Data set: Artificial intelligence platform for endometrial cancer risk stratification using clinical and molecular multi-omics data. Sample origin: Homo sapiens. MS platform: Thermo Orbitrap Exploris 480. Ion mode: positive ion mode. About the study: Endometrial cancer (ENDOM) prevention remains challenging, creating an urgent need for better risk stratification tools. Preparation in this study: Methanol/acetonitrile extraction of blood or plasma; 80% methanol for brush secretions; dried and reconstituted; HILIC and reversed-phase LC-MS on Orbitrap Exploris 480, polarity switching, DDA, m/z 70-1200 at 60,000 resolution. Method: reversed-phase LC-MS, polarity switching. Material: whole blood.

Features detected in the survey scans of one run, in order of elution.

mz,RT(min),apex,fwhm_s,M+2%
168.949,0.76,1.4e6,7,-
310.876,0.76,1.4e6,7,-
386.978,0.76,1.4e6,4,-
384.062,0.76,1.3e6,4,-
360.967,0.76,1.1e6,3,-
251.137,0.76,1.1e6,3,-
177.018,0.76,1.1e6,8,-
208.935,0.76,9.1e5,6,-
272.049,0.76,8.9e5,5,-
330.007,0.76,8.9e5,4,-
509.003,0.76,8.6e5,3,-
244.079,0.76,8.0e5,4,-
518.870,0.76,7.9e5,3,-
358.046,0.76,7.5e5,3,-
502.896,0.76,7.3e5,4,-
520.867,0.76,7.1e5,3,-
405.006,0.76,6.6e5,3,-
408.853,0.76,5.4e5,3,-
558.946,0.76,5.0e5,3,-
170.033,0.77,6.2e6,5,-
115.070,0.77,2.5e6,3,-
174.014,0.77,2.1e6,7,-
324.853,0.77,2.0e6,5,-
159.008,0.77,1.7e6,7,-
287.244,0.77,1.7e6,2,-
250.920,0.77,1.7e6,6,-
357.015,0.77,1.7e6,3,-
326.850,0.77,1.6e6,7,-
115.037,0.77,1.6e6,4,-
268.892,0.77,1.5e6,7,-
308.879,0.77,1.4e6,5,-
283.163,0.77,1.3e6,3,-
79.516,0.77,1.3e6,5,-
323.002,0.77,1.1e6,5,-
282.868,0.77,9.5e5,5,-
98.987,0.77,9.3e5,5,-
684.763,0.77,8.8e5,3,-
338.920,0.77,8.3e5,9,-
77.013,0.77,8.1e5,8,-
154.020,0.77,8.1e5,3,-
192.962,0.77,7.9e5,5,-
365.106,0.77,7.9e5,5,-
648.910,0.77,7.5e5,4,-
342.824,0.77,7.5e5,5,-
435.016,0.77,7.0e5,5,-
210.989,0.77,6.4e5,5,-
340.827,0.77,6.2e5,5,-
415.068,0.77,6.0e5,5,-
460.911,0.77,5.6e5,4,-
452.838,0.77,5.5e5,4,-
690.895,0.77,5.4e5,3,-
780.802,0.77,5.4e5,4,-
279.039,0.77,5.3e5,6,-
384.808,0.77,5.1e5,3,-
611.006,0.77,4.8e5,4,-
203.150,0.78,4.6e6,3,-
362.934,0.78,2.9e6,5,-
378.908,0.78,2.5e6,5,-
322.946,0.78,2.4e6,7,-
364.930,0.78,2.1e6,5,-
88.521,0.78,1.9e6,11,-
380.905,0.78,1.6e6,5,-
496.822,0.78,1.3e6,5,-
588.955,0.78,1.2e6,13,-
438.864,0.78,1.1e6,5,-
548.880,0.78,1.0e6,4,-
474.947,0.78,1.0e6,5,-
480.848,0.78,9.1e5,3,-
494.825,0.78,9.0e5,4,-
666.792,0.78,9.0e5,4,-
624.808,0.78,8.9e5,5,-
662.888,0.78,8.6e5,5,-
148.004,0.78,8.5e5,10,-
284.865,0.78,8.0e5,5,-
422.889,0.78,7.8e5,5,-
532.907,0.78,7.7e5,4,-
398.041,0.78,7.7e5,3,-
704.872,0.78,7.4e5,5,-
706.869,0.78,7.3e5,5,-
554.780,0.78,7.2e5,3,-
722.843,0.78,7.2e5,5,-
498.819,0.78,7.1e5,3,-
566.849,0.78,7.1e5,5,-
510.799,0.78,7.0e5,3,-
298.958,0.78,6.8e5,3,-
664.886,0.78,6.7e5,4,-
293.064,0.78,6.5e5,4,-
724.751,0.78,6.4e5,3,-
564.854,0.78,6.3e5,4,-
442.767,0.78,6.3e5,5,-
720.848,0.78,5.8e5,5,-
458.741,0.78,5.7e5,3,-
312.873,0.78,5.3e5,6,-
80.532,0.78,5.0e5,5,-
678.864,0.78,4.8e5,3,-
160.133,0.79,6.1e6,3,-
416.988,0.79,2.4e6,5,-
252.078,0.79,2.3e6,3,-
268.052,0.79,2.1e6,3,-
336.923,0.79,1.6e6,5,-
252.917,0.79,1.1e6,5,-
646.913,0.79,1.1e6,9,-
203.114,0.79,9.1e5,4,-
420.892,0.79,8.3e5,5,-
726.748,0.79,8.2e5,3,-
436.866,0.79,8.2e5,5,-
76.076,0.79,7.3e5,9,-
197.090,0.79,7.3e5,3,-
394.881,0.79,7.2e5,5,-
143.031,0.79,7.0e5,8,-
568.846,0.79,5.7e5,4,-
356.067,0.79,5.5e5,3,-
343.986,0.79,5.1e5,3,-
684.994,0.79,4.4e5,4,-
178.024,0.80,5.7e6,3,-
386.077,0.80,5.3e6,3,-
167.032,0.80,4.3e6,3,-
438.985,0.80,4.3e6,11,-
274.064,0.80,3.7e6,3,-
332.022,0.80,3.0e6,3,-
492.915,0.80,2.4e6,10,-
242.079,0.80,2.1e6,3,-
193.998,0.80,1.9e6,3,-
347.996,0.80,1.6e6,3,-
151.048,0.80,1.5e6,13,-
402.051,0.80,1.5e6,3,-
470.932,0.80,1.0e6,9,-
444.036,0.80,9.6e5,3,-
508.889,0.80,8.1e5,9,-
512.917,0.80,7.9e5,7,-
146.118,0.80,7.9e5,7,-
277.090,0.80,7.6e5,3,-
263.013,0.80,7.4e5,10,-
419.985,0.80,6.2e5,20,-
570.875,0.80,6.1e5,5,-
472.929,0.80,5.8e5,9,-
496.943,0.80,5.1e5,9,-
320.949,0.81,5.8e6,6,-
454.959,0.81,3.1e6,11,-
145.050,0.81,2.4e6,3,-
262.991,0.81,1.9e6,7,-
152.032,0.81,1.8e6,8,-
572.980,0.81,1.6e6,5,-
144.102,0.81,1.3e6,5,-
456.956,0.81,1.1e6,10,-
604.931,0.81,1.0e6,5,-
286.028,0.81,9.9e5,5,-
630.938,0.81,9.9e5,5,-
501.988,0.81,9.8e5,8,-
544.977,0.81,9.7e5,5,-
550.998,0.81,8.4e5,3,-
390.978,0.81,7.5e5,9,-
758.928,0.81,6.5e5,3,-
612.826,0.81,6.2e5,5,-
660.894,0.81,5.3e5,3,-
506.895,0.81,5.2e5,3,-
477.944,0.81,5.1e5,11,-
189.007,0.82,2.1e6,5,-
353.014,0.82,1.9e6,5,-
432.961,0.82,1.6e6,7,-
259.010,0.82,1.5e6,7,-
217.068,0.82,1.5e6,3,-
170.079,0.82,1.2e6,3,-
471.042,0.82,1.0e6,7,-
371.101,0.82,8.2e5,5,-
465.026,0.82,8.0e5,3,-
641.016,0.82,6.6e5,3,-
261.131,0.82,6.6e5,28,-
914.917,0.82,6.4e5,7,-
325.013,0.83,6.1e6,3,-
267.059,0.83,6.0e6,3,-
154.084,0.83,4.4e6,5,-
234.982,0.83,4.2e6,3,-
340.987,0.83,3.0e6,2,-
152.068,0.83,2.8e6,3,-
242.019,0.83,2.8e6,3,-
203.139,0.83,2.4e6,3,-
400.093,0.83,2.2e6,5,-
172.040,0.83,2.1e6,3,-
303.031,0.83,1.7e6,3,-
177.000,0.83,1.6e6,3,-
118.123,0.83,1.4e6,3,-
293.047,0.83,1.3e6,3,-
174.050,0.83,1.2e6,3,-
209.996,0.83,1.1e6,3,-
189.073,0.83,1.1e6,6,-
116.986,0.83,1.1e6,9,-
346.994,0.83,1.0e6,4,-
404.954,0.83,9.1e5,3,-
217.130,0.83,8.7e5,3,-
420.928,0.83,8.2e5,3,-
257.993,0.83,8.0e5,3,-
241.000,0.83,7.3e5,7,-
192.061,0.83,7.3e5,6,-
355.070,0.83,5.7e5,7,-
116.071,0.84,6.2e6,7,-
84.081,0.84,5.5e6,3,-
156.077,0.84,5.1e6,3,-
213.000,0.84,5.0e6,3,-
133.032,0.84,4.9e6,3,-
194.022,0.84,4.2e6,3,-
248.149,0.84,4.2e6,3,-
123.044,0.84,3.9e6,3,-
181.010,0.84,3.9e6,3,-
98.975,0.84,3.6e6,9,-
178.059,0.84,3.5e6,4,-
169.058,0.84,3.2e6,13,-
270.958,0.84,2.9e6,3,-
571.036,0.84,2.9e6,3,-
302.121,0.84,2.8e6,3,-
231.084,0.84,2.8e6,3,-
587.010,0.84,2.7e6,3,-
215.016,0.84,2.7e6,3,-
288.080,0.84,2.7e6,4,-
241.155,0.84,2.6e6,3,-
307.044,0.84,2.5e6,3,-
130.050,0.84,2.5e6,4,-
370.052,0.84,2.5e6,3,-
70.065,0.84,2.3e6,5,-
286.932,0.84,2.3e6,3,-
608.993,0.84,2.2e6,3,-
291.070,0.84,1.9e6,3,-
269.075,0.84,1.8e6,3,-
110.071,0.84,1.8e6,4,-
593.018,0.84,1.8e6,3,-
102.128,0.84,1.8e6,3,-
250.956,0.84,1.7e6,3,-
84.044,0.84,1.7e6,3,-
147.076,0.84,1.7e6,3,-
282.120,0.84,1.5e6,3,-
236.998,0.84,1.5e6,3,-
90.055,0.84,1.4e6,7,-
549.054,0.84,1.3e6,2,-
568.032,0.84,1.3e6,3,-
346.038,0.84,1.2e6,3,-
276.144,0.84,1.2e6,3,-
283.033,0.84,1.2e6,3,-
666.950,0.84,1.2e6,4,-
392.034,0.84,1.2e6,3,-
479.003,0.84,1.1e6,5,-
393.018,0.84,1.0e6,3,-
277.073,0.84,1.0e6,3,-
288.929,0.84,9.1e5,3,-
203.035,0.84,9.0e5,3,-
102.091,0.84,8.5e5,4,-
129.052,0.84,7.9e5,3,-
170.092,0.84,7.7e5,5,-
171.063,0.84,6.5e5,4,-
418.982,0.86,5.9e6,26,-
739.063,0.86,5.5e6,4,-
761.044,0.86,4.8e6,4,-
717.080,0.86,4.4e6,3,-
695.099,0.86,4.3e6,3,-
777.018,0.86,4.0e6,5,-
755.036,0.86,3.7e6,5,-
783.027,0.86,3.6e6,5,-
673.116,0.86,3.3e6,3,-
711.071,0.86,2.8e6,3,-
733.054,0.86,2.7e6,4,-
799.000,0.86,2.7e6,6,-
390.992,0.86,2.3e6,15,-
173.078,0.86,2.2e6,4,-
184.980,0.86,2.2e6,3,-
417.003,0.86,2.0e6,11,-
792.991,0.86,1.9e6,4,-
771.008,0.86,1.9e6,4,-
140.002,0.86,1.6e6,7,-
382.991,0.86,1.4e6,3,-
749.025,0.86,1.3e6,5,-
198.085,0.86,1.3e6,11,-
689.089,0.86,1.3e6,3,-
185.032,0.86,1.2e6,5,-
432.977,0.86,1.2e6,7,-
517.000,0.86,1.2e6,3,-
856.958,0.86,9.2e5,11,-
522.967,0.86,8.0e5,3,-
214.059,0.86,7.9e5,6,-
158.012,0.86,7.9e5,5,-
579.022,0.86,7.6e5,3,-
369.010,0.86,7.6e5,3,-
637.970,0.86,7.5e5,9,-
646.957,0.86,6.9e5,5,-
576.017,0.86,6.6e5,4,-
305.157,0.86,6.5e5,17,-
727.043,0.86,5.3e5,3,-
682.924,0.86,5.0e5,6,-
434.974,0.86,4.8e5,9,-
414.972,0.86,4.5e5,11,-
72.081,0.87,5.3e6,3,-
373.046,0.87,3.9e6,3,-
261.033,0.87,3.3e6,2,-
412.975,0.87,2.4e6,15,-
389.020,0.87,2.1e6,2,-
318.991,0.87,1.6e6,3,-
814.974,0.87,1.5e6,8,-
626.979,0.87,9.4e5,4,-
398.965,0.87,8.5e5,3,-
495.018,0.87,7.6e5,3,-
103.039,0.87,7.4e5,9,-
645.957,0.87,7.0e5,5,-
840.985,0.87,6.6e5,10,-
618.992,0.87,6.1e5,4,-
546.970,0.87,5.6e5,13,-
416.068,0.87,5.2e5,8,-
164.992,0.88,3.4e6,3,-
343.035,0.88,2.6e6,3,-
434.956,0.88,2.1e6,31,-
493.041,0.88,2.0e6,7,-
88.023,0.88,1.6e6,6,-
471.059,0.88,1.1e6,10,-
404.011,0.88,1.1e6,23,-
90.526,0.88,1.1e6,5,-
97.991,0.88,7.9e5,9,-
872.931,0.88,7.5e5,7,-
529.036,0.88,6.7e5,3,-
164.921,0.88,6.5e5,17,-
629.984,0.88,6.1e5,10,-
420.980,0.88,5.6e5,9,-
461.970,0.88,4.5e5,9,-
515.023,0.89,2.5e6,7,-
134.019,0.89,6.8e5,8,-
630.939,0.89,5.9e5,5,-
930.890,0.89,5.0e5,3,-
648.910,0.89,4.1e5,6,-
161.019,0.90,2.9e6,3,-
296.066,0.90,2.5e6,10,-
274.965,0.90,2.0e6,7,-
530.996,0.90,1.6e6,7,-
190.045,0.90,1.5e6,3,-
176.992,0.90,8.9e5,3,-
276.962,0.90,6.6e5,7,-
352.981,0.90,6.0e5,9,-
627.035,0.90,5.9e5,8,-
325.025,0.90,5.1e5,3,-
192.966,0.90,4.8e5,3,-
700.960,0.90,4.3e5,16,-
184.094,0.91,4.2e6,9,-
200.068,0.91,3.5e6,12,-
290.939,0.91,1.7e6,9,-
217.006,0.91,8.5e5,16,-
292.936,0.91,7.1e5,8,-
306.913,0.91,6.6e5,7,-
186.912,0.91,4.9e5,8,-
163.034,0.92,3.2e6,3,-
125.021,0.92,1.1e6,7,-
167.032,0.92,9.9e5,9,-
246.951,0.92,8.8e5,16,-
179.008,0.92,8.2e5,3,-
327.040,0.92,7.7e5,3,-
356.067,0.92,7.6e5,7,-
242.079,0.92,6.8e5,16,-
316.137,0.92,5.1e5,8,-
232.980,0.92,4.9e5,16,-
344.994,0.93,3.6e6,10,-
260.928,0.93,2.2e6,21,-
357.051,0.93,8.6e5,4,-
360.968,0.93,7.7e5,10,-
612.998,0.93,7.4e5,6,-
140.995,0.93,6.9e5,9,-
372.041,0.93,4.5e5,7,-
538.943,0.93,4.3e5,15,-
354.051,0.93,4.1e5,6,-
178.024,0.94,8.3e5,9,-
597.025,0.94,6.9e5,6,-
176.041,0.94,6.3e5,10,-
244.954,0.95,2.8e6,18,-
262.926,0.95,9.1e5,22,-
575.029,0.95,8.4e5,15,-
618.952,0.95,4.2e5,14,-
536.948,0.97,8.2e5,11,-
558.943,0.97,7.1e5,14,-
520.974,0.97,6.7e5,12,-
509.001,0.97,6.3e5,6,-
542.969,0.97,5.7e5,13,-
736.985,0.97,4.4e5,5,-
654.978,0.97,4.4e5,14,-
326.056,0.99,8.2e5,9,-
408.960,0.99,6.9e5,15,-
679.024,0.99,6.7e5,7,-
657.032,0.99,4.7e5,13,-
342.030,0.99,4.7e5,11,-
315.986,1.00,7.2e5,16,-
424.934,1.00,5.6e5,19,-
640.946,1.00,5.4e5,17,-
283.014,1.00,5.0e5,6,-
276.902,1.04,8.6e5,17,-
355.083,1.04,4.4e5,23,-
463.015,1.05,2.2e6,17,-
386.056,1.05,1.6e6,15,-
546.021,1.05,4.3e5,14,-
752.955,1.05,4.1e5,15,-
485.011,1.06,2.7e6,19,-
478.989,1.06,1.8e6,16,-
731.019,1.06,8.6e5,10,-
591.003,1.06,7.8e5,13,-
740.974,1.06,6.1e5,10,-
561.996,1.06,5.0e5,12,-
572.967,1.06,4.5e5,10,-
576.967,1.08,1.3e6,12,-
506.937,1.08,8.4e5,14,-
